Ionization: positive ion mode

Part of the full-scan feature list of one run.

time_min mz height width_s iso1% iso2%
6.62 390.277 4.6e3 4 29 -
6.62 414.357 1.6e4 3 23 -
6.62 272.659 1.4e4 4 36 -
6.62 270.609 1.2e4 4 - -
6.62 505.318 7.4e3 4 50 -
6.62 440.410 4.9e3 2 - -
6.63 528.339 2.4e4 3 22 -
6.63 358.367 1.5e4 3 - -
6.63 507.360 2.0e4 3 - -
6.63 272.656 1.6e4 3 34 -
6.63 592.326 5.5e3 3 25 -
6.63 508.607 5.0e3 2 - -
6.63 265.676 4.6e3 4 - -
6.64 525.307 1.0e4 3 32 -
6.64 780.506 6.3e3 3 40 -
6.64 485.278 4.6e3 2 - -
6.64 586.326 4.5e3 3 - -
6.64 548.609 5.2e3 2 - -
6.65 632.321 7.0e3 3 33 -
6.65 285.674 4.8e3 2 49 -
6.65 253.633 1.5e4 3 27 -
6.65 490.289 1.4e4 3 22 -
6.65 463.211 6.3e3 3 - -
6.66 450.295 1.7e4 3 18 -
6.66 375.253 7.4e3 3 25 -
6.66 255.945 6.7e3 14 - -
6.67 167.013 9.4e3 31 - -
6.67 736.483 8.6e3 3 39 -
6.67 375.249 7.8e3 3 24 -
6.67 283.661 7.1e3 3 - -
6.67 61.008 6.9e3 34 - -
6.67 128.019 5.5e3 31 - -
6.68 510.585 1.5e4 2 - -
6.68 594.306 1.0e4 3 30 -
6.68 533.338 1.0e4 1 - -
6.68 316.632 4.7e3 3 - -
6.69 272.639 8.8e3 1 - -
6.69 528.304 8.7e3 3 - -
6.69 692.457 7.7e3 3 37 11
6.69 280.157 5.0e3 2 - -
6.69 365.304 4.7e3 4 - -
6.69 544.273 4.6e3 2 24 -
6.70 501.229 6.2e3 3 - -
6.70 305.269 3.1e4 3 17 6
6.70 371.275 2.6e4 3 19 -
6.70 252.643 5.5e3 2 - -
6.70 394.349 4.1e3 3 - -
6.71 350.325 2.0e4 3 21 -
6.71 349.294 1.5e4 3 - -
6.71 151.097 7.6e3 3 - -
6.71 343.223 5.8e3 3 - -
6.71 270.609 4.5e3 5 - -
6.72 482.236 6.4e3 4 - -
6.72 464.703 4.9e3 3 - -
6.73 228.233 2.3e4 3 - -
6.73 474.293 9.0e3 3 29 -
6.73 482.230 6.8e3 7 - -
6.73 678.475 5.2e3 4 38 -
6.73 245.635 9.3e3 5 - -
6.73 648.431 6.5e3 3 42 -
6.73 447.216 4.4e3 5 - -
6.73 73.532 4.3e3 33 - -
6.74 156.043 5.1e3 4 - -
6.75 142.977 1.8e4 31 - -
6.75 634.450 6.7e3 4 37 -
6.76 143.996 1.0e4 31 - -
6.77 590.426 7.2e3 5 38 -
6.77 604.404 6.0e3 4 30 -
6.77 110.008 1.2e4 31 - -
6.77 516.304 4.5e3 3 - -
6.77 266.641 4.4e3 4 30 -
6.78 239.966 5.1e3 30 - -
6.79 546.400 7.4e3 5 32 -
6.79 255.945 6.9e3 5 - -
6.79 349.275 4.3e3 4 - -
6.80 394.272 3.5e4 3 20 -
6.80 287.662 1.2e4 4 - -
6.80 558.354 7.8e3 4 - -
6.80 372.291 7.1e3 3 - -
6.80 534.390 5.7e3 4 25 -
6.80 677.335 4.9e3 3 37 -
6.80 537.360 1.6e4 3 - -
6.80 560.380 5.3e3 4 37 -
6.81 158.027 2.5e4 88 - -
6.81 644.376 1.5e4 4 29 7
6.81 502.373 4.7e3 5 23 -
6.81 533.387 8.6e3 20 - -
6.81 265.253 7.7e3 3 - -
6.81 380.247 5.7e3 3 20 -
6.81 362.236 5.3e3 13 - -
6.81 341.665 4.5e3 4 31 -
6.82 184.002 7.3e3 22 - -
6.82 339.220 5.2e3 2 - -
6.82 463.303 4.6e3 5 - -
6.83 375.250 6.3e3 8 19 -
6.83 419.276 6.1e3 5 26 -
6.84 313.273 1.4e4 7 20 -
6.84 262.120 6.9e3 7 23 -
6.84 450.281 5.7e3 2 - -
6.84 427.305 4.5e3 11 - -
6.84 507.268 9.0e3 6 31 16
6.84 360.360 8.7e3 3 27 -
6.85 574.385 1.9e4 3 28 -
6.85 474.294 1.6e4 3 26 -
6.85 245.635 1.5e4 3 25 -
6.85 523.233 9.9e3 6 - -
6.85 490.261 8.2e3 1 - -
6.85 447.216 7.0e3 3 22 -
6.85 399.249 6.7e3 3 - -
6.85 452.531 5.6e3 2 - -
6.86 428.585 7.4e3 2 - -
6.86 324.289 6.8e3 3 26 -
6.86 346.270 6.6e3 3 20 -
6.86 516.354 4.4e3 5 29 -
6.86 370.271 7.5e3 3 31 -
6.86 722.517 4.7e3 3 42 -
6.87 494.356 1.0e4 2 24 -
6.87 496.374 9.4e3 3 - -
6.88 520.273 1.8e4 3 23 -
6.88 477.229 1.4e4 3 18 -
6.88 482.551 8.0e3 2 - -
6.89 260.638 3.1e4 3 36 -
6.89 518.256 4.3e3 3 - -
6.90 562.326 4.7e3 3 - -
6.90 290.669 4.7e3 3 29 -
6.90 240.099 4.7e3 3 - -
6.91 524.607 1.8e4 2 4 -
6.91 608.323 1.4e4 3 34 -
6.91 490.328 1.0e4 4 24 -
6.91 184.073 8.3e3 2 - -
6.91 323.637 6.7e3 3 - -
6.91 506.358 4.8e3 3 - -
6.91 323.642 5.6e3 3 - -
6.91 603.533 5.2e3 32 - -
6.91 437.195 4.3e3 26 - -
6.92 134.117 5.1e3 31 - -
6.95 614.364 7.7e3 4 35 -
6.95 184.003 6.9e3 5 - -
6.95 400.380 4.4e3 3 29 -
6.95 115.963 8.7e3 64 - -
6.95 406.264 5.0e3 24 - -
6.96 627.532 6.5e3 32 - -
6.96 217.104 6.5e3 29 - -
6.96 234.040 5.2e3 13 - -
6.96 261.130 4.7e3 3 - -
6.96 297.239 4.2e3 4 18 -
6.97 478.329 1.9e4 4 23 -
6.97 225.911 1.0e4 25 - -
6.97 309.203 8.9e3 3 17 -
6.97 760.579 6.1e3 25 - -
6.97 229.139 5.1e3 15 - -
6.97 337.103 4.5e3 25 22 -
6.97 574.387 1.4e4 3 32 -
6.97 125.085 7.3e3 27 - -
6.98 577.517 4.6e3 4 36 -
6.98 530.323 5.8e3 3 - -
6.98 362.244 4.9e3 2 - -
6.98 413.265 4.9e3 19 - -
6.98 383.201 4.1e3 3 - -
6.99 321.239 2.9e4 3 17 -
6.99 367.320 1.7e4 4 - -
6.99 299.257 1.4e4 3 21 -
6.99 281.247 9.7e3 2 - -
6.99 189.619 6.4e3 3 - -
6.99 337.204 5.9e3 3 - -
6.99 378.231 5.9e3 2 - -
6.99 396.204 4.8e3 2 - -
6.99 273.646 4.8e3 3 - -
6.99 508.340 3.5e4 4 23 5
6.99 450.290 4.4e3 9 - -
7.00 387.204 1.1e4 3 - -
7.00 628.380 9.5e3 4 32 -
7.00 294.671 7.8e3 3 51 -
7.00 171.104 5.3e3 3 - -
7.00 191.618 4.7e3 2 - -
7.00 448.292 1.3e4 3 - -
7.00 368.259 1.1e4 2 - -
7.00 441.187 9.6e3 3 19 -
7.00 425.426 8.2e3 2 - -
7.00 403.235 6.2e3 3 - -
7.00 329.158 5.2e3 3 - -
7.00 596.369 4.9e3 3 - -
7.01 198.940 1.3e4 2 - -
7.01 151.035 7.8e3 17 - -
7.02 279.092 1.2e4 32 - -
7.02 782.562 1.1e4 2 39 -
7.02 411.762 9.8e3 3 49 -
7.02 302.616 7.8e3 3 - -
7.02 620.201 4.7e3 4 37 49
7.02 808.582 4.7e3 2 40 -
7.02 269.643 2.9e4 3 25 -
7.02 566.279 2.5e4 3 33 -
7.02 520.775 1.1e4 3 - -
7.02 529.252 9.3e3 3 46 -
7.02 512.279 8.4e3 3 76 -
7.02 583.266 7.8e3 3 24 -
7.02 588.257 7.4e3 3 - -
7.02 495.238 5.0e3 4 - -
7.02 579.268 4.6e3 3 - -
7.02 270.625 4.6e3 4 - -
7.02 367.180 4.5e3 4 42 -
7.03 538.243 3.3e4 3 25 36
7.03 504.533 3.0e4 3 - -
7.03 518.254 1.8e4 4 - -
7.03 273.166 1.7e4 2 - -
7.03 421.271 1.5e4 7 - -
7.03 261.650 1.4e4 4 - -
7.03 500.244 1.3e4 4 - -
7.03 760.927 1.0e4 3 81 -
7.03 290.138 9.9e3 4 - -
7.03 271.984 6.6e3 4 - -
7.03 530.254 6.0e3 1 - -
7.03 443.251 6.0e3 13 - -
7.03 459.216 5.8e3 4 - -
7.03 940.531 5.5e3 3 54 -
7.03 279.612 5.3e3 4 - -
7.03 486.685 5.0e3 2 - -
7.03 958.538 5.0e3 3 51 -
7.03 761.586 4.4e3 14 - -
7.03 464.536 2.4e4 3 - -
7.03 985.609 1.5e4 2 60 26
7.03 493.812 1.1e4 3 83 -
7.04 781.945 8.3e3 3 78 -
7.05 514.333 2.4e4 3 66 -
7.05 531.307 1.4e4 3 53 -
7.05 541.294 1.2e4 3 47 -
7.05 781.954 7.0e3 3 92 -
7.05 500.799 6.9e3 2 - -
7.05 491.795 5.8e3 3 57 -
7.05 274.171 5.6e3 3 - -
7.05 526.174 2.7e4 2 - -
7.05 184.073 1.4e4 3 - -
7.05 528.918 1.1e4 2 - -
7.05 533.305 7.9e3 2 47 -
7.05 794.993 7.0e3 3 84 -
7.06 627.471 3.3e4 2 25 -
7.06 805.021 1.6e4 3 91 -
7.06 294.188 1.5e4 3 49 -
7.06 311.164 9.8e3 3 34 -
7.06 303.192 8.7e3 4 45 -
7.06 291.646 8.2e3 2 38 -
7.06 839.523 7.3e3 3 83 -
7.06 375.215 6.4e3 3 58 -
7.06 312.162 4.7e3 4 - -
7.06 546.776 3.2e4 3 4 -
7.06 282.673 2.8e4 4 - -
7.06 323.638 1.7e4 4 32 -
7.06 552.331 1.7e4 3 44 -
7.06 530.376 1.6e4 3 - -
7.06 535.358 1.5e4 2 97 -
7.06 554.333 1.2e4 3 64 -
7.06 808.027 1.1e4 2 112 -
7.06 546.899 7.8e3 2 - -
7.06 553.328 7.3e3 3 54 -
7.06 177.956 5.6e3 6 - -
7.06 272.659 4.9e3 4 - -
7.06 370.367 4.7e3 3 - -
7.06 442.389 4.4e3 3 - -
7.06 797.038 4.4e3 2 111 -
7.06 388.203 4.1e3 5 48 -
7.07 631.328 2.9e4 4 24 4
7.07 646.277 2.0e4 4 47 19
7.07 625.312 1.6e4 3 - -
7.07 592.347 1.2e4 3 33 21
7.07 291.169 1.1e4 4 - -
7.07 626.302 1.1e4 3 - -
7.07 614.335 9.2e3 3 34 -
7.07 332.626 7.4e3 3 35 -
7.07 315.649 7.1e3 4 42 -
7.07 585.831 5.1e3 3 - -
7.07 600.401 6.1e3 3 33 -
7.07 630.303 5.4e3 3 - -
7.07 735.414 4.7e3 4 45 -
7.08 735.421 4.8e3 3 45 -
7.08 279.096 1.3e4 2 - -
7.09 355.282 1.4e4 3 - -
7.09 376.317 4.7e3 3 25 -
7.10 214.917 8.3e3 8 15 -
7.10 143.995 5.9e3 3 - -
7.11 488.357 2.1e4 7 - -
7.11 229.139 4.9e3 12 - -
7.11 125.087 6.8e3 2 - -
7.11 535.327 5.8e3 2 76 -
7.11 184.003 4.6e3 8 - -
7.11 297.240 4.4e3 3 - -
7.12 503.244 2.7e4 3 - -
7.13 508.747 9.5e3 2 - -
7.13 564.259 9.4e3 3 - -
7.13 527.315 8.0e3 2 49 -
7.13 265.660 6.4e3 3 - -
7.13 336.324 5.6e3 4 27 -
7.13 566.257 4.7e3 3 - -
7.13 526.258 4.6e3 3 - -
7.14 437.778 7.3e3 3 - -
7.14 657.341 6.7e3 4 32 -
7.14 598.367 4.2e3 4 28 -
7.14 221.120 3.0e4 3 27 -
7.14 588.341 1.9e4 3 29 14
7.14 495.807 1.0e4 3 18 -
7.14 548.838 9.1e3 3 - -
7.14 475.281 8.1e3 7 - -
7.14 441.237 6.1e3 4 - -
7.14 474.788 6.0e3 2 - -
7.15 550.810 3.1e4 3 12 -
7.15 311.254 3.1e4 2 21 -
7.15 634.339 2.8e4 3 31 7
7.15 184.113 2.2e4 3 21 -
7.15 413.221 2.0e4 3 22 7
7.15 237.222 1.9e4 3 - -
7.15 329.268 1.8e4 3 20 -
7.15 344.261 1.8e4 4 20 -
7.15 572.613 1.6e4 2 - -
7.15 513.293 1.5e4 3 33 -
7.15 569.361 1.5e4 3 57 -
7.15 286.684 1.3e4 3 - -
7.15 550.931 1.3e4 2 40 -
7.15 487.241 1.2e4 2 - -
7.15 351.251 7.8e3 3 - -
7.15 367.197 7.3e3 2 23 -
7.15 496.316 6.4e3 2 - -
7.15 385.269 6.2e3 3 - -
7.15 336.648 5.9e3 4 - -
7.15 458.802 1.4e4 3 47 -
7.15 303.661 1.3e4 3 30 -
7.15 219.210 7.4e3 4 20 -
7.15 304.656 5.1e3 4 - -
7.15 672.293 5.0e3 4 59 39
7.15 606.306 4.2e3 4 - -
7.16 651.328 8.0e3 4 41 -
7.16 618.358 5.2e3 4 38 -
7.16 450.315 5.8e3 3 43 -
7.17 379.283 9.6e3 3 26 -
7.17 706.524 4.8e3 3 47 -
7.17 209.120 4.5e3 3 20 -
7.18 472.359 4.2e3 9 - -
7.18 406.262 4.3e3 3 - -
7.19 427.305 4.4e3 6 - -
7.20 359.152 2.6e4 2 19 -
7.20 325.201 1.7e4 3 32 23
7.20 357.146 7.6e3 3 - -
7.20 409.166 6.3e3 3 - -
7.21 285.221 3.1e4 3 18 -
7.21 197.173 1.9e4 49 - -
7.21 347.194 1.1e4 3 21 -
7.21 267.210 9.2e3 3 21 -
7.21 665.464 6.1e3 29 - -
7.21 422.727 5.5e3 3 33 -
7.21 388.392 5.4e3 4 41 -
7.21 806.499 4.6e3 2 43 -
7.22 546.351 1.7e4 3 24 -
7.22 782.564 1.7e4 3 40 17
7.22 300.288 1.4e4 3 20 -
7.22 751.395 1.1e4 3 42 -
7.22 810.596 6.9e3 3 44 -
7.22 808.581 6.6e3 3 45 -
7.22 758.490 6.5e3 2 43 -
7.22 259.170 4.9e3 2 - -
7.22 312.326 1.8e4 3 22 -
7.22 488.538 1.4e4 3 - -
7.22 969.592 1.4e4 3 46 -
7.22 467.938 1.3e4 3 - -
7.22 484.249 1.3e4 4 - -
7.22 263.237 8.9e3 3 - -
7.22 502.261 8.6e3 4 26 -
7.22 477.315 8.1e3 3 51 -
7.22 261.646 7.4e3 4 - -
7.22 567.270 6.9e3 4 - -
7.22 429.784 6.1e3 3 24 -
7.22 425.302 4.5e3 1 - -
7.22 725.552 4.3e3 2 47 -
7.23 467.831 3.1e4 3 - -
7.23 445.269 2.4e4 3 19 16
7.23 448.318 1.6e4 3 - -
7.23 450.331 1.5e4 3 24 -
7.23 337.274 1.2e4 3 - -
7.23 392.291 1.1e4 3 22 -
7.23 282.638 1.0e4 4 - -
7.23 506.298 8.5e3 3 - -
7.23 261.643 7.9e3 3 - -
7.23 265.166 6.9e3 3 52 -
7.23 429.779 6.6e3 2 45 -
7.23 282.143 6.2e3 2 - -
7.23 931.649 5.6e3 3 49 -
7.23 244.654 5.2e3 3 - -
7.23 245.227 4.4e3 3 - -
7.24 522.248 2.2e4 3 27 49
7.24 534.301 7.8e3 3 38 -
7.24 478.316 5.0e3 2 46 -
7.24 274.168 4.7e3 3 - -
7.24 786.597 4.6e3 17 - -
7.24 245.224 4.3e3 4 - -
7.24 423.285 4.3e3 3 - -
7.24 274.171 5.0e3 4 - -
7.24 354.287 4.9e3 16 - -
7.24 473.300 4.1e3 3 - -
7.25 441.780 1.2e4 2 47 -
7.25 564.261 9.3e3 9 35 -
7.25 269.227 4.3e3 3 - -
7.25 209.121 2.9e4 3 23 -
7.25 463.242 1.3e4 3 - -
